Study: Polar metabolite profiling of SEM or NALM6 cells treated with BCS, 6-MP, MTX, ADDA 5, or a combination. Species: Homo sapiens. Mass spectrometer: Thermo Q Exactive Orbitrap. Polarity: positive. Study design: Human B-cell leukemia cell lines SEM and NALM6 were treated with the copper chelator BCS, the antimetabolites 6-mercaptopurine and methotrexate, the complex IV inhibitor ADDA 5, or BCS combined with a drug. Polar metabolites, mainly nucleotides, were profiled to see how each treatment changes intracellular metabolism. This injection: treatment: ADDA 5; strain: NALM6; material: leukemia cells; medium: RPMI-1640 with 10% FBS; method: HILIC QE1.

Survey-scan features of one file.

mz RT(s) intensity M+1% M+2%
345.044 754 1.2e5 - -
401.011 754 1.2e5 - -
119.085 754 1.0e5 - -
407.019 754 6.4e4 - -
545.980 754 4.2e4 - -
523.997 755 2.4e5 15 -
709.931 755 5.6e4 - -
161.082 755 3.3e4 - -
563.976 755 3.1e4 - -
124.070 757 3.1e4 - -
119.085 760 8.9e4 - -
152.082 760 3.0e4 - -
405.969 760 2.9e4 - -
101.066 765 3.1e4 - -
161.128 767 5.9e4 - -
371.021 769 4.1e4 - -
124.090 770 3.8e5 - -
102.055 770 2.8e5 - -
124.124 770 1.7e5 - -
124.050 770 1.3e5 - -
126.093 770 1.2e5 - -
124.095 770 1.2e5 - -
119.085 770 1.1e5 - -
366.066 770 7.0e4 - -
123.079 770 4.9e4 - -
144.102 770 4.7e4 - -
165.982 770 3.6e4 - -
158.986 770 3.0e4 - -
393.003 770 2.9e4 - -
124.093 772 2.5e5 - -
827.920 772 3.8e4 122 -
128.953 774 7.1e4 - -
680.478 774 3.1e4 - -
595.243 774 3.0e4 - -
710.074 775 4.3e4 - -
119.085 779 1.2e5 14 -
124.097 779 5.9e4 - -
302.247 779 3.6e4 - -
153.993 779 3.2e4 - -
307.267 779 2.9e4 - -
